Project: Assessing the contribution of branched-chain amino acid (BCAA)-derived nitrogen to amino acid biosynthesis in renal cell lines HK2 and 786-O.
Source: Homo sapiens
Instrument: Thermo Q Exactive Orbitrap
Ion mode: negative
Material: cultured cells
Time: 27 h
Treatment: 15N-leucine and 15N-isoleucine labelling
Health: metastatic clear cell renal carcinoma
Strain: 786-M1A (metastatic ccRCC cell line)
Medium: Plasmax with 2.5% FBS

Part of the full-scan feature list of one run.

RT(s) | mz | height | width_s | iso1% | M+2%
154 | 116.934 | 4.7e5 | 9 | - | -
154 | 281.248 | 3.7e5 | 23 | 18 | -
154 | 500.277 | 2.1e5 | 8 | - | -
154 | 213.078 | 1.6e5 | 52 | - | -
154 | 130.931 | 1.4e5 | 5 | - | -
154 | 203.868 | 1.3e5 | 10 | - | -
154 | 256.235 | 1.3e5 | 18 | - | -
154 | 129.019 | 1.1e5 | 32 | - | -
154 | 284.267 | 7.9e4 | 19 | - | -
154 | 258.781 | 6.2e4 | 16 | - | -
154 | 298.913 | 5.9e4 | 10 | - | -
156 | 154.087 | 6.2e5 | 10 | - | -
156 | 115.040 | 5.2e5 | 13 | - | -
156 | 196.866 | 3.9e5 | 65 | - | -
156 | 231.080 | 3.0e5 | 6 | - | -
156 | 260.128 | 2.3e5 | 9 | - | -
156 | 171.066 | 2.0e5 | 36 | - | -
156 | 478.293 | 1.6e5 | 5 | - | -
156 | 157.086 | 1.6e5 | 305 | - | -
156 | 205.866 | 1.3e5 | 14 | - | -
156 | 397.197 | 8.8e4 | 9 | - | -
156 | 152.071 | 8.0e4 | 11 | - | -
157 | 267.064 | 7.8e5 | 7 | - | -
157 | 94.038 | 2.8e5 | 290 | - | -
157 | 134.047 | 2.8e5 | 8 | - | -
157 | 135.970 | 2.6e5 | 23 | - | -
157 | 189.076 | 1.7e5 | 6 | - | -
157 | 188.091 | 1.5e5 | 9 | - | -
157 | 157.050 | 8.8e4 | 9 | - | -
157 | 241.217 | 5.6e4 | 15 | - | -
157 | 303.765 | 5.6e4 | 10 | - | -
158 | 123.902 | 8.3e5 | 93 | - | -
158 | 153.071 | 7.8e5 | 5 | - | -
158 | 371.058 | 7.7e5 | 5 | 27 | -
158 | 138.019 | 7.2e5 | 20 | - | -
158 | 103.040 | 7.0e5 | 8 | - | -
158 | 138.086 | 6.4e5 | 4 | - | -
158 | 448.363 | 5.8e5 | 6 | - | -
158 | 223.074 | 4.7e5 | 5 | - | -
158 | 85.029 | 4.5e5 | 9 | - | -
158 | 245.056 | 4.4e5 | 8 | - | -
158 | 273.083 | 4.0e5 | 5 | - | -
158 | 146.028 | 3.6e5 | 5 | - | -
158 | 240.103 | 3.2e5 | 5 | - | -
158 | 388.146 | 3.0e5 | 5 | - | -
158 | 394.169 | 2.4e5 | 4 | - | -
158 | 117.055 | 2.0e5 | 9 | - | -
158 | 80.917 | 1.9e5 | 10 | - | -
158 | 194.081 | 1.7e5 | 35 | - | -
158 | 194.048 | 1.4e5 | 5 | - | -
158 | 454.316 | 1.0e5 | 15 | - | -
158 | 166.051 | 1.0e5 | 244 | - | -
158 | 460.326 | 8.8e4 | 6 | - | -
159 | 125.899 | 2.4e5 | 9 | - | -
159 | 156.066 | 1.3e5 | 9 | - | -
159 | 143.034 | 6.3e4 | 9 | - | -
161 | 87.008 | 5.6e5 | 5 | - | -
161 | 435.024 | 2.5e5 | 8 | - | -
161 | 311.028 | 1.9e5 | 9 | - | -
161 | 88.040 | 1.1e5 | 11 | - | -
161 | 162.023 | 8.8e4 | 5 | - | -
162 | 268.059 | 9.1e5 | 9 | 10 | -
162 | 144.111 | 1.5e5 | 8 | - | -
162 | 135.081 | 1.4e5 | 259 | - | -
162 | 416.992 | 1.2e5 | 4 | - | -
162 | 170.082 | 1.1e5 | 63 | - | -
162 | 378.241 | 9.9e4 | 5 | - | -
162 | 122.032 | 8.6e4 | 76 | - | -
162 | 137.035 | 8.3e4 | 17 | - | -
162 | 456.984 | 7.4e4 | 5 | - | -
163 | 89.024 | 4.1e5 | 10 | - | -
165 | 219.186 | 8.0e4 | 9 | - | -
165 | 121.065 | 5.1e4 | 72 | - | -
166 | 103.999 | 4.9e5 | 69 | - | -
167 | 125.900 | 2.4e5 | 22 | - | -
167 | 424.174 | 7.6e4 | 15 | - | -
167 | 93.019 | 7.2e4 | 8 | - | -
167 | 251.779 | 5.2e4 | 34 | - | -
167 | 133.086 | 5.1e4 | 198 | - | -
168 | 221.800 | 5.6e4 | 18 | - | -
168 | 218.133 | 5.6e4 | 14 | - | -
170 | 138.019 | 5.7e5 | 8 | - | -
170 | 129.092 | 5.1e5 | 9 | 12 | -
170 | 195.033 | 6.6e4 | 14 | - | -
171 | 146.082 | 2.1e5 | 17 | - | -
171 | 76.970 | 1.9e5 | 21 | - | -
171 | 346.049 | 1.2e5 | 17 | - | -
171 | 368.030 | 1.2e5 | 19 | - | -
171 | 218.071 | 7.8e4 | 16 | - | -
171 | 127.040 | 6.0e4 | 97 | - | -
171 | 180.033 | 5.9e4 | 23 | - | -
171 | 218.085 | 5.5e4 | 10 | - | -
172 | 189.033 | 3.3e5 | 15 | 5 | -
172 | 426.285 | 3.2e5 | 22 | 25 | -
172 | 300.027 | 2.2e5 | 15 | - | -
172 | 132.012 | 1.3e5 | 17 | - | -
172 | 219.100 | 1.2e5 | 15 | - | -
172 | 470.044 | 8.6e4 | 14 | - | -
172 | 155.046 | 7.3e4 | 17 | - | -
173 | 392.068 | 5.2e5 | 15 | 16 | 7
173 | 240.085 | 4.9e5 | 17 | 17 | -
173 | 128.035 | 3.2e5 | 12 | - | -
173 | 322.076 | 2.8e5 | 15 | - | -
173 | 298.029 | 2.2e5 | 17 | - | -
173 | 262.066 | 1.8e5 | 19 | - | -
173 | 318.028 | 7.3e4 | 14 | - | -
173 | 459.195 | 7.1e4 | 10 | - | -
173 | 302.059 | 6.5e4 | 9 | - | -
173 | 321.080 | 6.0e4 | 18 | - | -
173 | 139.975 | 5.2e4 | 12 | - | -
173 | 186.149 | 5.0e4 | 12 | - | -
175 | 303.080 | 2.5e5 | 17 | 12 | -
175 | 88.040 | 1.8e5 | 12 | - | -
175 | 452.013 | 6.2e4 | 16 | - | -
175 | 93.019 | 6.1e4 | 9 | - | -
175 | 244.099 | 5.3e4 | 12 | - | -
176 | 110.975 | 1.7e5 | 16 | - | -
176 | 78.919 | 1.4e5 | 37 | - | -
176 | 473.994 | 5.6e4 | 16 | - | -
178 | 116.928 | 5.4e5 | 7 | - | -
178 | 130.050 | 3.8e5 | 20 | - | -
178 | 203.834 | 2.3e5 | 202 | - | -
178 | 205.832 | 2.0e5 | 170 | - | -
178 | 148.007 | 7.3e4 | 17 | - | -
178 | 94.993 | 6.5e4 | 19 | - | -
178 | 144.030 | 5.3e4 | 30 | - | -
179 | 80.917 | 1.5e5 | 18 | - | -
179 | 247.783 | 5.7e4 | 14 | - | -
180 | 138.019 | 5.6e5 | 5 | - | -
181 | 84.009 | 3.2e5 | 61 | - | -
181 | 244.170 | 7.7e4 | 104 | - | -
181 | 94.993 | 6.3e4 | 14 | - | -
183 | 166.017 | 4.9e5 | 17 | - | -
183 | 90.971 | 2.9e5 | 213 | - | -
184 | 105.936 | 6.6e5 | 135 | - | -
184 | 125.900 | 2.3e5 | 17 | - | -
184 | 76.970 | 2.0e5 | 10 | - | -
185 | 138.019 | 5.9e5 | 9 | - | -
185 | 197.031 | 3.8e5 | 40 | - | -
185 | 116.035 | 2.2e5 | 13 | - | -
185 | 243.080 | 1.8e5 | 17 | 11 | -
185 | 216.087 | 1.3e5 | 21 | - | -
185 | 190.071 | 1.1e5 | 17 | - | -
187 | 156.943 | 1.0e5 | 191 | - | -
187 | 272.921 | 5.9e4 | 45 | - | -
187 | 332.858 | 5.4e4 | 30 | - | -
188 | 82.954 | 3.0e5 | 18 | - | -
188 | 134.047 | 2.6e5 | 19 | - | -
188 | 188.939 | 1.6e5 | 187 | - | -
188 | 377.982 | 5.1e4 | 43 | - | -
189 | 116.928 | 5.1e5 | 39 | - | -
189 | 167.931 | 1.4e5 | 14 | - | -
189 | 84.951 | 1.1e5 | 18 | - | -
189 | 256.919 | 5.5e4 | 17 | - | -
189 | 310.877 | 5.4e4 | 40 | - | -
190 | 334.895 | 2.5e5 | 44 | - | -
190 | 400.867 | 1.5e5 | 41 | - | -
192 | 196.028 | 6.4e4 | 17 | - | -
192 | 328.878 | 5.2e4 | 35 | - | -
193 | 160.061 | 8.2e5 | 19 | 8 | -
193 | 268.924 | 8.0e4 | 56 | - | -
194 | 181.050 | 1.3e5 | 19 | - | -
194 | 89.021 | 9.6e4 | 5 | - | -
195 | 90.027 | 4.7e5 | 8 | - | -
195 | 294.903 | 1.9e5 | 92 | - | -
195 | 89.032 | 5.6e4 | 13 | - | -
197 | 187.041 | 9.6e5 | 13 | 7 | -
197 | 186.045 | 2.3e5 | 13 | - | -
197 | 343.072 | 5.3e4 | 21 | - | -
198 | 129.092 | 5.4e5 | 13 | - | -
198 | 112.051 | 4.6e5 | 6 | - | -
198 | 228.931 | 4.4e5 | 137 | - | -
198 | 78.919 | 1.2e5 | 5 | - | -
198 | 89.021 | 1.0e5 | 10 | - | -
198 | 312.913 | 9.0e4 | 93 | - | -
198 | 222.914 | 5.7e4 | 35 | - | -
199 | 162.959 | 3.0e5 | 188 | - | -
199 | 85.029 | 2.5e5 | 20 | - | -
199 | 86.024 | 6.2e4 | 198 | - | -
199 | 440.859 | 5.4e4 | 34 | - | -
199 | 192.997 | 5.3e4 | 18 | - | -
201 | 202.071 | 7.1e4 | 10 | - | -
202 | 156.963 | 2.5e5 | 18 | - | -
202 | 94.030 | 7.5e4 | 212 | - | -
203 | 89.027 | 1.0e5 | 13 | - | -
206 | 76.970 | 2.0e5 | 26 | - | -
207 | 89.028 | 6.8e4 | 15 | - | -
208 | 101.981 | 7.4e4 | 50 | - | -
215 | 85.029 | 2.4e5 | 18 | - | -
215 | 140.010 | 1.1e5 | 15 | - | -
215 | 129.019 | 7.8e4 | 182 | - | -
215 | 201.012 | 7.3e4 | 21 | - | -
216 | 129.092 | 5.5e5 | 16 | - | -
216 | 117.038 | 6.3e4 | 11 | - | -
217 | 313.930 | 2.8e5 | 67 | - | -
217 | 147.045 | 1.5e5 | 8 | - | -
217 | 235.072 | 7.5e4 | 15 | - | -
219 | 249.048 | 4.5e5 | 13 | 11 | -
219 | 351.132 | 3.3e5 | 12 | 25 | -
219 | 306.057 | 1.3e5 | 13 | - | -
219 | 375.999 | 9.7e4 | 14 | - | -
219 | 415.992 | 7.5e4 | 13 | - | -
219 | 243.061 | 6.8e4 | 10 | - | -
219 | 481.963 | 6.8e4 | 16 | - | -
219 | 303.095 | 6.2e4 | 13 | - | -
220 | 138.019 | 6.1e5 | 62 | - | -
220 | 235.953 | 4.7e5 | 49 | - | -
220 | 129.032 | 3.8e5 | 8 | - | -
220 | 135.066 | 3.4e5 | 12 | - | -
220 | 125.900 | 2.5e5 | 50 | - | -
220 | 310.028 | 8.1e4 | 13 | - | -
220 | 215.837 | 6.3e4 | 27 | - | -
220 | 94.993 | 5.9e4 | 24 | - | -
221 | 338.036 | 4.0e5 | 13 | 12 | -
221 | 204.063 | 2.3e5 | 20 | 11 | -
223 | 248.053 | 1.4e5 | 20 | - | -
223 | 219.186 | 9.2e4 | 196 | - | -
223 | 290.000 | 6.9e4 | 21 | - | -
224 | 121.029 | 6.8e5 | 32 | - | -
224 | 129.038 | 3.0e5 | 9 | - | -
224 | 315.095 | 9.8e4 | 16 | - | -
227 | 129.092 | 5.5e5 | 5 | - | -
227 | 111.020 | 3.6e5 | 10 | - | -
228 | 116.959 | 6.3e4 | 167 | - | -
228 | 250.036 | 5.1e4 | 39 | - | -
229 | 115.003 | 1.6e5 | 76 | - | -
229 | 126.905 | 1.3e5 | 26 | - | -
229 | 128.040 | 6.1e4 | 18 | - | -
230 | 111.020 | 4.4e5 | 17 | - | -
230 | 131.084 | 3.8e5 | 9 | - | -
230 | 103.999 | 3.6e5 | 14 | - | -
230 | 130.087 | 2.6e5 | 10 | - | -
230 | 156.007 | 1.1e5 | 22 | - | -
230 | 110.024 | 6.6e4 | 213 | - | -
232 | 129.092 | 5.4e5 | 13 | - | -
232 | 302.000 | 2.8e5 | 23 | - | -
232 | 85.029 | 2.6e5 | 22 | - | -
232 | 213.012 | 2.4e5 | 23 | - | -
232 | 150.017 | 2.3e5 | 21 | - | -
232 | 217.082 | 7.3e4 | 22 | - | -
232 | 255.981 | 6.1e4 | 24 | - | -
232 | 130.039 | 5.8e4 | 23 | - | -
232 | 379.977 | 5.2e4 | 26 | - | -
233 | 155.009 | 4.4e5 | 20 | - | -
233 | 112.017 | 1.0e5 | 19 | - | -
233 | 212.017 | 7.0e4 | 17 | - | -
233 | 190.009 | 6.0e4 | 24 | - | -
233 | 279.059 | 5.3e4 | 13 | - | -
233 | 311.168 | 5.2e4 | 101 | - | -
234 | 129.032 | 7.9e5 | 14 | 6 | -
234 | 84.009 | 3.1e5 | 5 | - | -
234 | 178.815 | 2.8e5 | 75 | - | -
234 | 220.766 | 8.8e4 | 55 | - | -
236 | 98.024 | 2.3e5 | 10 | - | -
236 | 140.986 | 7.0e4 | 22 | - | -
236 | 264.160 | 5.7e4 | 217 | - | -
237 | 224.762 | 1.7e5 | 33 | - | -
238 | 180.812 | 1.6e5 | 62 | - | -
239 | 129.032 | 6.3e5 | 13 | - | -
239 | 98.024 | 2.9e5 | 9 | - | -
239 | 222.764 | 2.6e5 | 51 | - | -
239 | 96.977 | 2.2e5 | 6 | - | -
239 | 176.817 | 2.0e5 | 59 | - | -
239 | 131.090 | 7.7e4 | 6 | - | -
239 | 312.010 | 6.6e4 | 29 | - | -
241 | 208.028 | 2.4e5 | 24 | - | -
244 | 129.092 | 5.2e5 | 13 | - | -
244 | 95.980 | 3.4e5 | 108 | - | -
244 | 103.015 | 6.7e4 | 14 | - | -
246 | 154.947 | 6.2e5 | 36 | - | -
247 | 76.970 | 2.3e5 | 18 | - | -
247 | 207.829 | 9.8e4 | 164 | - | -
247 | 144.030 | 8.9e4 | 23 | - | -
247 | 227.071 | 6.0e4 | 54 | - | -
248 | 116.928 | 5.3e5 | 31 | - | -
248 | 168.027 | 7.5e4 | 29 | - | -
248 | 216.061 | 6.6e4 | 41 | - | -
248 | 119.035 | 5.3e4 | 36 | - | -
250 | 177.033 | 9.7e4 | 55 | - | -
250 | 219.163 | 9.1e4 | 72 | - | -
250 | 187.072 | 7.5e4 | 28 | - | -
250 | 131.079 | 5.8e4 | 32 | - | -
251 | 285.157 | 1.6e5 | 18 | - | -
251 | 306.048 | 5.3e4 | 20 | - | -
252 | 284.160 | 2.1e5 | 18 | 12 | -
252 | 132.867 | 1.1e5 | 66 | - | -
253 | 305.049 | 3.5e5 | 35 | - | -
253 | 84.009 | 3.3e5 | 119 | - | -
253 | 124.991 | 1.7e5 | 24 | - | -
253 | 104.035 | 7.8e4 | 23 | - | -
253 | 134.865 | 6.9e4 | 67 | - | -
255 | 123.902 | 7.9e5 | 27 | - | -
255 | 103.999 | 3.4e5 | 14 | - | -
255 | 98.024 | 2.9e5 | 49 | 7 | -
255 | 231.023 | 2.8e5 | 32 | - | -
255 | 320.010 | 2.1e5 | 27 | 16 | -
256 | 154.087 | 2.0e5 | 135 | - | -
256 | 160.061 | 1.2e5 | 18 | - | -
256 | 215.066 | 9.5e4 | 45 | - | -
256 | 334.026 | 5.4e4 | 18 | - | -
256 | 202.108 | 5.0e4 | 22 | - | -
257 | 76.970 | 2.1e5 | 5 | - | -
257 | 171.076 | 1.6e5 | 41 | - | -
257 | 94.993 | 7.0e4 | 35 | - | -
260 | 189.040 | 8.4e4 | 23 | - | -
260 | 192.033 | 8.4e4 | 36 | - | -
261 | 167.057 | 9.4e4 | 199 | - | -
261 | 206.046 | 7.6e4 | 187 | - | -
261 | 330.170 | 5.6e4 | 107 | - | -
262 | 154.947 | 8.0e5 | 6 | - | -
262 | 138.019 | 6.3e5 | 6 | - | -
262 | 116.928 | 5.6e5 | 14 | - | -
262 | 130.094 | 5.4e4 | 21 | - | -
264 | 76.970 | 2.4e5 | 8 | - | -
264 | 116.071 | 1.8e5 | 9 | - | -
266 | 85.029 | 2.5e5 | 13 | - | -
268 | 154.947 | 7.0e5 | 5 | - | -
268 | 129.092 | 5.3e5 | 31 | - | -
268 | 174.954 | 2.7e5 | 113 | - | -
268 | 183.015 | 9.0e4 | 121 | - | -
269 | 116.928 | 5.7e5 | 81 | - | -
269 | 128.035 | 4.9e5 | 16 | - | -
269 | 170.996 | 4.8e5 | 115 | - | -
269 | 178.071 | 2.7e5 | 18 | - | -
269 | 116.071 | 2.2e5 | 10 | - | -
270 | 170.079 | 1.1e5 | 26 | - | -
271 | 304.052 | 2.8e5 | 36 | - | -
271 | 164.035 | 1.7e5 | 119 | - | -
271 | 117.928 | 8.0e4 | 131 | - | -
271 | 192.911 | 5.1e4 | 122 | - | -
273 | 121.029 | 7.3e5 | 97 | - | -
273 | 146.965 | 6.0e5 | 117 | - | -
273 | 173.957 | 4.0e5 | 121 | - | -
273 | 125.900 | 3.1e5 | 37 | - | -
273 | 141.923 | 1.3e5 | 44 | - | -
273 | 283.163 | 6.9e4 | 17 | - | -
274 | 214.070 | 1.1e5 | 49 | - | -
274 | 109.052 | 5.4e4 | 127 | - | -
277 | 85.029 | 2.4e5 | 10 | - | -
278 | 148.043 | 8.6e5 | 6 | - | -
279 | 195.905 | 1.3e5 | 131 | - | -
279 | 302.116 | 7.9e4 | 14 | - | -
280 | 80.917 | 1.9e5 | 103 | - | -
280 | 301.119 | 6.4e4 | 14 | - | -
283 | 85.029 | 2.4e5 | 8 | - | -
283 | 76.970 | 2.3e5 | 8 | - | -
285 | 233.021 | 1.0e5 | 18 | - | -
285 | 168.049 | 8.7e4 | 201 | - | -
285 | 232.025 | 8.4e4 | 18 | - | -
286 | 154.947 | 6.9e5 | 8 | - | -
286 | 163.896 | 6.3e4 | 27 | - | -
286 | 319.076 | 6.0e4 | 16 | - | -
287 | 322.008 | 2.0e5 | 20 | 14 | -
287 | 188.036 | 1.3e5 | 20 | - | -
287 | 150.039 | 5.4e4 | 21 | - | -
290 | 85.029 | 2.4e5 | 9 | - | -
290 | 121.050 | 6.5e4 | 20 | - | -
291 | 100.040 | 6.6e4 | 84 | - | -
295 | 273.882 | 5.1e4 | 117 | - | -
296 | 219.142 | 5.1e4 | 14 | - | -
297 | 85.029 | 2.2e5 | 10 | - | -
297 | 145.123 | 1.7e5 | 126 | - | -
300 | 154.947 | 7.4e5 | 15 | - | -
300 | 155.946 | 8.9e4 | 116 | - | -
300 | 215.023 | 6.7e4 | 24 | - | -
300 | 411.089 | 5.8e4 | 106 | - | -
301 | 129.092 | 5.3e5 | 12 | - | -
301 | 183.082 | 2.2e5 | 5 | - | -
301 | 288.059 | 1.8e5 | 26 | - | -
301 | 116.050 | 1.4e5 | 8 | - | -
301 | 203.071 | 8.5e4 | 6 | - | -
303 | 151.026 | 4.6e5 | 24 | 7 | -
303 | 331.028 | 2.5e5 | 26 | - | -
303 | 283.077 | 2.1e5 | 36 | 9 | -
303 | 424.172 | 7.6e4 | 17 | - | -
304 | 125.900 | 2.5e5 | 30 | - | -
304 | 451.135 | 1.2e5 | 15 | - | -
304 | 170.082 | 8.9e4 | 71 | - | -
304 | 96.984 | 6.4e4 | 198 | - | -
304 | 189.076 | 6.2e4 | 89 | - | -
304 | 542.956 | 6.1e4 | 31 | - | -
304 | 147.030 | 5.2e4 | 75 | - | -
305 | 225.064 | 9.2e5 | 22 | 14 | -
305 | 265.056 | 2.7e5 | 26 | 13 | -
305 | 429.153 | 2.4e5 | 15 | 21 | -
305 | 436.992 | 1.5e5 | 31 | - | -
305 | 174.961 | 6.6e4 | 86 | - | -
305 | 407.171 | 5.7e4 | 13 | - | -
306 | 76.970 | 2.4e5 | 51 | - | -
306 | 377.047 | 2.2e5 | 17 | 15 | -
306 | 222.097 | 1.3e5 | 18 | - | -
306 | 473.117 | 1.1e5 | 17 | 30 | -
306 | 285.093 | 9.0e4 | 18 | - | -
306 | 204.079 | 7.3e4 | 22 | - | -
308 | 103.999 | 4.0e5 | 58 | - | -
308 | 371.020 | 1.8e5 | 28 | 16 | -
308 | 262.144 | 9.0e4 | 193 | - | -
308 | 579.081 | 9.0e4 | 18 | 21 | -
308 | 203.092 | 8.5e4 | 21 | - | -
308 | 203.090 | 7.2e4 | 21 | - | -
